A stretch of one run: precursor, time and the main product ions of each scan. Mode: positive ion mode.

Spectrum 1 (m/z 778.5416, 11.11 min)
- mz 146.9814 | y 129
- mz 184.0731 | y 718
- mz 185.0769 | y 106
- mz 337.2762 | y 74
- mz 497.3081 | y 134
- mz 498.3163 | y 55
- mz 521.3112 | y 309
- mz 573.4807 | y 51
- mz 595.4697 | y 95
- mz 596.4838 | y 51
- mz 719.4702 | y 85
- mz 775.5270 | y 50
- mz 778.5519 | y 1000

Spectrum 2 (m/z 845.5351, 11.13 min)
- mz 521.3086 | y 90
- mz 537.3022 | y 52
- mz 614.4793 | y 52
- mz 777.5500 | y 1000
- mz 778.5489 | y 601
- mz 779.5530 | y 120
- mz 800.5446 | y 47

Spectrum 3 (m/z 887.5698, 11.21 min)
- mz 531.2377 | y 143
- mz 532.2413 | y 44
- mz 548.2466 | y 70
- mz 549.2484 | y 110
- mz 550.2547 | y 39
- mz 559.2349 | y 103
- mz 560.2396 | y 64
- mz 590.2562 | y 33
- mz 591.2589 | y 1000
- mz 592.2625 | y 464
- mz 593.2637 | y 101
- mz 608.2656 | y 179
- mz 609.2711 | y 593
- mz 610.2739 | y 189
- mz 611.2816 | y 42
- mz 869.5550 | y 128
- mz 870.5566 | y 89
- mz 887.5672 | y 326

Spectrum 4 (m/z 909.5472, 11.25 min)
- mz 317.8828 | y 90
- mz 537.2259 | y 193
- mz 538.2258 | y 113
- mz 555.2346 | y 200
- mz 581.2127 | y 136
- mz 587.2645 | y 66
- mz 613.2413 | y 130
- mz 614.2480 | y 65
- mz 627.2128 | y 57
- mz 627.2784 | y 264
- mz 628.2859 | y 111
- mz 629.2775 | y 63
- mz 631.2543 | y 1000
- mz 632.2563 | y 460
- mz 633.2717 | y 89
- mz 838.6356 | y 61
- mz 906.5792 | y 86
- mz 909.5554 | y 724

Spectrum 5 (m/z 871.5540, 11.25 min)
- mz 519.2913 | y 70
- mz 526.3547 | y 33
- mz 591.2625 | y 89
- mz 592.2656 | y 54
- mz 803.5646 | y 1000
- mz 804.5667 | y 474
- mz 805.5816 | y 93
- mz 869.5556 | y 168

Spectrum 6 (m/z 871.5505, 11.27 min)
- mz 591.2604 | y 166
- mz 592.2673 | y 55
- mz 801.5291 | y 41
- mz 803.5623 | y 1000
- mz 804.5702 | y 542
- mz 805.5715 | y 145
- mz 806.5403 | y 47
- mz 869.5602 | y 339

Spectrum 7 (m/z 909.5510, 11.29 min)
- mz 537.2265 | y 252
- mz 538.2290 | y 83
- mz 555.2375 | y 204
- mz 556.2429 | y 98
- mz 557.2433 | y 31
- mz 581.2178 | y 169
- mz 582.2180 | y 56
- mz 587.2640 | y 145
- mz 588.2654 | y 70
- mz 613.2416 | y 208
- mz 614.2528 | y 82
- mz 631.2510 | y 1000
- mz 632.2567 | y 429
- mz 633.2548 | y 78
- mz 838.6370 | y 184
- mz 839.6456 | y 117
- mz 840.6413 | y 39
- mz 909.5504 | y 813

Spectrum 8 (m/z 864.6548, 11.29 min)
- mz 317.8770 | y 24
- mz 583.2702 | y 26
- mz 591.2625 | y 54
- mz 605.2285 | y 27
- mz 861.4786 | y 156
- mz 862.4802 | y 105
- mz 864.6550 | y 1000

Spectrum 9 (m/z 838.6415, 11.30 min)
- mz 613.4776 | y 34
- mz 662.6091 | y 72
- mz 680.6215 | y 63
- mz 681.6230 | y 22
- mz 835.5942 | y 30
- mz 838.6372 | y 1000

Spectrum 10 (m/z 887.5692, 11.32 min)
- mz 531.2396 | y 110
- mz 532.2405 | y 44
- mz 548.2375 | y 38
- mz 549.2490 | y 107
- mz 550.2530 | y 39
- mz 559.2330 | y 104
- mz 591.2605 | y 1000
- mz 592.2643 | y 404
- mz 593.2656 | y 82
- mz 608.2631 | y 161
- mz 609.2703 | y 501
- mz 610.2731 | y 208
- mz 611.2750 | y 38
- mz 869.5584 | y 103
- mz 870.5597 | y 78
- mz 887.5692 | y 272

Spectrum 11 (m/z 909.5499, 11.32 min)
- mz 537.2256 | y 260
- mz 538.2255 | y 71
- mz 555.2375 | y 179
- mz 556.2360 | y 86
- mz 581.2117 | y 137
- mz 582.2111 | y 52
- mz 587.2627 | y 157
- mz 588.2642 | y 56
- mz 613.2434 | y 210
- mz 614.2446 | y 68
- mz 631.2526 | y 1000
- mz 632.2550 | y 439
- mz 633.2574 | y 71
- mz 838.6390 | y 398
- mz 839.6450 | y 237
- mz 840.6432 | y 79
- mz 909.5510 | y 913

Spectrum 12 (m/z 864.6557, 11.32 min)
- mz 591.2722 | y 23
- mz 861.4816 | y 48
- mz 862.4803 | y 33
- mz 864.6524 | y 1000

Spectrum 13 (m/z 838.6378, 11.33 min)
- mz 280.2623 | y 16
- mz 298.2719 | y 15
- mz 500.3247 | y 15
- mz 613.4805 | y 18
- mz 644.5997 | y 24
- mz 662.6094 | y 76
- mz 663.6128 | y 35
- mz 680.6201 | y 39
- mz 835.5939 | y 19
- mz 836.5846 | y 20
- mz 836.6609 | y 13
- mz 838.6359 | y 1000

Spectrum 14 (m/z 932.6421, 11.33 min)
- mz 861.4887 | y 99
- mz 862.4791 | y 44
- mz 864.6550 | y 1000
- mz 865.5822 | y 38
- mz 865.6589 | y 639
- mz 866.6608 | y 186
- mz 886.6332 | y 41
- mz 929.2360 | y 63
- mz 930.2293 | y 51
- mz 930.6127 | y 36
- mz 930.6920 | y 44
- mz 931.1067 | y 46

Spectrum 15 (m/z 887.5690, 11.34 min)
- mz 531.2388 | y 119
- mz 532.2441 | y 35
- mz 548.2415 | y 44
- mz 549.2484 | y 85
- mz 550.2515 | y 44
- mz 559.2336 | y 101
- mz 560.2349 | y 33
- mz 591.2604 | y 1000
- mz 592.2628 | y 406
- mz 593.2674 | y 91
- mz 608.2615 | y 166
- mz 609.2706 | y 504
- mz 610.2736 | y 215
- mz 869.5573 | y 110
- mz 870.5649 | y 73
- mz 887.5678 | y 287

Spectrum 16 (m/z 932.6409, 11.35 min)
- mz 861.4756 | y 130
- mz 862.4849 | y 47
- mz 863.4887 | y 82
- mz 864.6544 | y 1000
- mz 865.6611 | y 667
- mz 866.6635 | y 191
- mz 929.2315 | y 101
- mz 930.2294 | y 136
- mz 930.6225 | y 44

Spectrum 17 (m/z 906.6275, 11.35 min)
- mz 511.2502 | y 50
- mz 537.2250 | y 251
- mz 538.2322 | y 86
- mz 555.2379 | y 300
- mz 556.2411 | y 70
- mz 557.2267 | y 45
- mz 581.2120 | y 145
- mz 587.2695 | y 162
- mz 588.2626 | y 63
- mz 599.2343 | y 41
- mz 613.2424 | y 192
- mz 631.2526 | y 1000
- mz 632.2597 | y 240
- mz 633.2596 | y 42
- mz 838.6372 | y 722
- mz 839.6435 | y 532
- mz 840.6450 | y 161
- mz 860.6241 | y 56

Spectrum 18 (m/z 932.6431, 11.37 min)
- mz 861.4795 | y 112
- mz 862.4691 | y 38
- mz 864.6541 | y 1000
- mz 865.6595 | y 616
- mz 866.6624 | y 181
- mz 867.6525 | y 43
- mz 886.6268 | y 42
- mz 887.6367 | y 37
- mz 929.2275 | y 475
- mz 930.2294 | y 420
- mz 931.1366 | y 38

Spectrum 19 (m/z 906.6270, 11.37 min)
- mz 226.9524 | y 55
- mz 537.2244 | y 199
- mz 538.2337 | y 66
- mz 539.2625 | y 51
- mz 555.2148 | y 72
- mz 581.2104 | y 107
- mz 587.2593 | y 100
- mz 613.2413 | y 132
- mz 631.2522 | y 760
- mz 632.2554 | y 243
- mz 633.2629 | y 80
- mz 838.6387 | y 1000
- mz 839.6403 | y 747
- mz 840.6339 | y 110
- mz 841.5388 | y 51
- mz 903.5610 | y 73

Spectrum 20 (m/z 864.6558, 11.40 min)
- mz 226.9467 | y 8
- mz 591.2541 | y 5
- mz 605.2437 | y 6
- mz 861.4783 | y 26
- mz 862.4800 | y 23
- mz 864.6549 | y 1000

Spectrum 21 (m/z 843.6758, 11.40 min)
- mz 245.2262 | y 85
- mz 262.2538 | y 247
- mz 263.2344 | y 83
- mz 280.2628 | y 372
- mz 281.2672 | y 79
- mz 298.2742 | y 199
- mz 424.3757 | y 110
- mz 644.5975 | y 150
- mz 645.5997 | y 94
- mz 662.6082 | y 1000
- mz 663.6105 | y 392
- mz 664.6205 | y 118
- mz 680.6205 | y 472
- mz 681.6257 | y 230
- mz 839.6432 | y 502
- mz 840.6481 | y 510
- mz 841.5404 | y 254
- mz 841.6485 | y 157

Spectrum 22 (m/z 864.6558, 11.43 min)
- mz 861.4722 | y 31
- mz 862.4755 | y 25
- mz 864.6547 | y 1000

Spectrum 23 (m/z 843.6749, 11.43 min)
- mz 262.2531 | y 405
- mz 263.2412 | y 90
- mz 280.2614 | y 396
- mz 298.2746 | y 177
- mz 299.2733 | y 75
- mz 382.3721 | y 83
- mz 424.3798 | y 78
- mz 644.5991 | y 204
- mz 645.6021 | y 99
- mz 662.6099 | y 1000
- mz 663.6161 | y 459
- mz 664.6101 | y 174
- mz 680.6183 | y 494
- mz 681.6309 | y 181
- mz 839.6463 | y 417
- mz 840.6501 | y 544
- mz 841.5504 | y 126
- mz 841.6440 | y 103

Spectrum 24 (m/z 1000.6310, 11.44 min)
- mz 838.6414 | y 67
- mz 861.4549 | y 51
- mz 864.6539 | y 1000
- mz 865.6580 | y 254
- mz 866.6574 | y 147

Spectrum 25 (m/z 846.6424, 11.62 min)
- mz 226.9510 | y 60
- mz 295.8932 | y 47
- mz 613.4811 | y 86
- mz 779.5541 | y 50
- mz 846.6425 | y 1000

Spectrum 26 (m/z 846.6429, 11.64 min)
- mz 846.6427 | y 1000

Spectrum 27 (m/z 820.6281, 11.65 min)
- mz 262.2539 | y 85
- mz 317.8788 | y 48
- mz 645.6043 | y 39
- mz 820.6282 | y 1000

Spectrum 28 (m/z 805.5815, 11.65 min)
- mz 146.9781 | y 86
- mz 226.9553 | y 48
- mz 317.8787 | y 75
- mz 508.8783 | y 49
- mz 521.3080 | y 105
- mz 621.4866 | y 45
- mz 745.4727 | y 44
- mz 802.5463 | y 59
- mz 803.5980 | y 68
- mz 805.5798 | y 1000

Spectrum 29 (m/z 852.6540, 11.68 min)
- mz 676.6287 | y 65
- mz 849.5820 | y 44
- mz 852.6535 | y 1000

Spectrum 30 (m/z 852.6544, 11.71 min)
- mz 237.9821 | y 45
- mz 626.8336 | y 38
- mz 852.6561 | y 1000

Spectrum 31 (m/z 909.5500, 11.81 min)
- mz 537.2367 | y 80
- mz 555.2321 | y 53
- mz 581.2173 | y 151
- mz 582.2266 | y 46
- mz 600.2309 | y 47
- mz 613.2406 | y 54
- mz 631.2540 | y 1000
- mz 632.2591 | y 288
- mz 633.2562 | y 114
- mz 909.5503 | y 849

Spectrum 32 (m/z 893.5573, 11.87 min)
- mz 539.2423 | y 1000
- mz 540.2452 | y 407
- mz 541.2469 | y 87
- mz 615.2580 | y 305
- mz 616.2608 | y 125
- mz 893.5554 | y 320

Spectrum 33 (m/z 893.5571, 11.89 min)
- mz 539.2422 | y 1000
- mz 540.2465 | y 409
- mz 541.2470 | y 73
- mz 583.2305 | y 52
- mz 614.2442 | y 31
- mz 615.2554 | y 272
- mz 616.2614 | y 135
- mz 893.5577 | y 336

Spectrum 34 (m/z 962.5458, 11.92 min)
- mz 538.2249 | y 32
- mz 539.2418 | y 978
- mz 540.2445 | y 335
- mz 541.2484 | y 83
- mz 561.2252 | y 135
- mz 583.2297 | y 45
- mz 605.2196 | y 94
- mz 614.2521 | y 41
- mz 615.2540 | y 321
- mz 616.2637 | y 125
- mz 619.2261 | y 47
- mz 637.2385 | y 49
- mz 893.5563 | y 1000
- mz 894.5570 | y 388
- mz 895.5648 | y 132
- mz 915.5356 | y 201
- mz 916.5540 | y 71
- mz 917.5451 | y 32

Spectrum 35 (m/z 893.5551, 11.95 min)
- mz 539.2419 | y 1000
- mz 540.2451 | y 399
- mz 541.2458 | y 63
- mz 583.2305 | y 42
- mz 615.2577 | y 252
- mz 616.2603 | y 117
- mz 893.5561 | y 336

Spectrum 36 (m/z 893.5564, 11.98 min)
- mz 539.2425 | y 1000
- mz 540.2458 | y 420
- mz 541.2473 | y 63
- mz 583.2335 | y 34
- mz 614.2512 | y 31
- mz 615.2584 | y 273
- mz 616.2607 | y 103
- mz 893.5562 | y 328

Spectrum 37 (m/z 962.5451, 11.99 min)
- mz 539.2429 | y 1000
- mz 540.2471 | y 342
- mz 541.2462 | y 57
- mz 559.5165 | y 54
- mz 561.2233 | y 104
- mz 583.2294 | y 47
- mz 605.2083 | y 40
- mz 614.2515 | y 57
- mz 615.2587 | y 336
- mz 616.2682 | y 136
- mz 619.2298 | y 57
- mz 637.2394 | y 60
- mz 893.5579 | y 921
- mz 894.5575 | y 415
- mz 895.5662 | y 159
- mz 896.5538 | y 42
- mz 915.5363 | y 170
- mz 916.5448 | y 76

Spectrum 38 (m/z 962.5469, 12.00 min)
- mz 539.2416 | y 1000
- mz 540.2444 | y 437
- mz 541.2493 | y 45
- mz 561.2234 | y 115
- mz 562.2195 | y 33
- mz 583.2403 | y 36
- mz 605.2130 | y 86
- mz 614.2496 | y 43
- mz 615.2578 | y 426
- mz 616.2617 | y 92
- mz 619.2307 | y 52
- mz 637.2401 | y 48
- mz 893.5560 | y 851
- mz 894.5602 | y 378
- mz 895.5625 | y 138
- mz 915.5357 | y 208
- mz 916.5493 | y 78
- mz 917.5520 | y 32

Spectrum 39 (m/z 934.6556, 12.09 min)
- mz 559.5237 | y 34
- mz 863.4933 | y 33
- mz 866.5745 | y 32
- mz 866.6706 | y 1000
- mz 867.6726 | y 527
- mz 868.6766 | y 178
- mz 869.6757 | y 43
- mz 888.6456 | y 56

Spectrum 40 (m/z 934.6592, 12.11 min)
- mz 863.4854 | y 40
- mz 864.5344 | y 34
- mz 866.6692 | y 1000
- mz 867.6750 | y 630
- mz 868.6794 | y 150
- mz 888.6450 | y 36

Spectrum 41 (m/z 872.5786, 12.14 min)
- mz 295.8971 | y 36
- mz 533.2583 | y 345
- mz 534.2575 | y 109
- mz 592.2678 | y 439
- mz 593.2761 | y 1000
- mz 594.2776 | y 297
- mz 595.2837 | y 100
- mz 868.6806 | y 416
- mz 869.6820 | y 159
- mz 872.5759 | y 742

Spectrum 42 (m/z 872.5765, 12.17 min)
- mz 226.9522 | y 78
- mz 317.8761 | y 115
- mz 533.2531 | y 366
- mz 534.2768 | y 150
- mz 592.2695 | y 442
- mz 593.2753 | y 1000
- mz 594.2802 | y 243
- mz 690.6494 | y 111
- mz 868.6750 | y 809
- mz 869.6769 | y 268
- mz 870.6912 | y 77
- mz 872.5800 | y 575

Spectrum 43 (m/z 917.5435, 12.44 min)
- mz 517.2226 | y 103
- mz 535.2374 | y 93
- mz 551.2322 | y 128
- mz 552.2370 | y 320
- mz 553.2342 | y 104
- mz 579.2249 | y 186
- mz 595.2527 | y 63
- mz 596.2578 | y 67
- mz 611.2500 | y 66
- mz 621.2313 | y 170
- mz 622.2420 | y 104
- mz 639.2467 | y 1000
- mz 640.2495 | y 430
- mz 848.6646 | y 111
- mz 899.5376 | y 196
- mz 900.5371 | y 182
- mz 901.5416 | y 76
- mz 917.5433 | y 221

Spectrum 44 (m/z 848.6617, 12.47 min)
- mz 317.8758 | y 46
- mz 848.6623 | y 1000

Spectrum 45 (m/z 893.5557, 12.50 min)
- mz 539.2430 | y 1000
- mz 540.2454 | y 380
- mz 541.2443 | y 68
- mz 583.2315 | y 58
- mz 614.2484 | y 35
- mz 615.2579 | y 422
- mz 616.2634 | y 181
- mz 617.2653 | y 48
- mz 893.5571 | y 558

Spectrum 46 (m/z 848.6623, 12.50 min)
- mz 541.9359 | y 53
- mz 665.6160 | y 32
- mz 848.6606 | y 1000

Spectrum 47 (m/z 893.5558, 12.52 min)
- mz 538.2346 | y 32
- mz 539.2426 | y 1000
- mz 540.2463 | y 356
- mz 541.2479 | y 93
- mz 570.2625 | y 35
- mz 583.2299 | y 36
- mz 614.2508 | y 41
- mz 615.2580 | y 506
- mz 616.2640 | y 167
- mz 893.5546 | y 539

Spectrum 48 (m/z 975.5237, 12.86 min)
- mz 553.2227 | y 1000
- mz 554.2252 | y 371
- mz 555.2269 | y 93
- mz 575.2065 | y 137
- mz 576.2134 | y 42
- mz 597.2115 | y 158
- mz 628.2285 | y 69
- mz 629.2351 | y 727
- mz 630.2392 | y 334
- mz 631.2458 | y 86
- mz 651.2074 | y 72
- mz 907.5374 | y 954
- mz 908.5374 | y 709
- mz 909.5371 | y 170
- mz 910.5399 | y 55
- mz 929.5187 | y 142
- mz 930.5139 | y 177
- mz 931.5235 | y 47

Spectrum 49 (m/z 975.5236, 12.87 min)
- mz 553.2230 | y 1000
- mz 554.2260 | y 456
- mz 555.2237 | y 76
- mz 575.2017 | y 142
- mz 576.2048 | y 55
- mz 597.2122 | y 96
- mz 598.2194 | y 65
- mz 619.1901 | y 50
- mz 629.2384 | y 580
- mz 630.2408 | y 312
- mz 631.2449 | y 63
- mz 633.2068 | y 40
- mz 651.2109 | y 43
- mz 907.5361 | y 851
- mz 908.5424 | y 483
- mz 909.5389 | y 197
- mz 929.5217 | y 115
- mz 930.5170 | y 86

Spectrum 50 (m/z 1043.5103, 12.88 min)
- mz 553.2228 | y 820
- mz 554.2222 | y 281
- mz 597.2141 | y 102
- mz 598.2272 | y 61
- mz 628.2244 | y 111
- mz 629.2390 | y 883
- mz 630.2408 | y 215
- mz 631.2471 | y 59
- mz 907.5353 | y 1000
- mz 908.5370 | y 631
- mz 909.5456 | y 179
- mz 910.5455 | y 56
- mz 929.5215 | y 52

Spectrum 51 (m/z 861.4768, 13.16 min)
- mz 158.9644 | y 60
- mz 226.9506 | y 117
- mz 283.0182 | y 786
- mz 284.0221 | y 141
- mz 388.8503 | y 29
- mz 456.8406 | y 31
- mz 575.5096 | y 109
- mz 576.5046 | y 99
- mz 583.2509 | y 129
- mz 584.2540 | y 37
- mz 597.4849 | y 30
- mz 598.4869 | y 56
- mz 605.2374 | y 124
- mz 607.2495 | y 31
- mz 857.5082 | y 86
- mz 858.5134 | y 156
- mz 859.5236 | y 64
- mz 861.4779 | y 1000

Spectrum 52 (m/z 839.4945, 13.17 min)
- mz 158.9648 | y 120
- mz 200.9514 | y 42
- mz 226.9506 | y 1000
- mz 294.9351 | y 87
- mz 362.9258 | y 437
- mz 430.9132 | y 312
- mz 431.9193 | y 35
- mz 498.9027 | y 80
- mz 566.8884 | y 48
- mz 575.5067 | y 56
- mz 576.5084 | y 47
- mz 583.2520 | y 69
- mz 584.2513 | y 62
- mz 613.4802 | y 138
- mz 614.4791 | y 88
- mz 615.4989 | y 76
- mz 617.5103 | y 37
- mz 839.4905 | y 470

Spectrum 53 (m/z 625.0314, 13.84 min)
- mz 477.9898 | y 44
- mz 540.0057 | y 110
- mz 558.0156 | y 42
- mz 622.0291 | y 1000
- mz 623.0316 | y 184

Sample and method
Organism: Camellia sinensis
Mass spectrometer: maXis
Method: C18 RP-UHPLC, maXis Impact HD, ESI positive
Strain: Green tea
Material: dry tea leaves
Brand: Lipton
Extract: ethanol-water (19:1)
Treatment: no brewing (dry leaves)
Study: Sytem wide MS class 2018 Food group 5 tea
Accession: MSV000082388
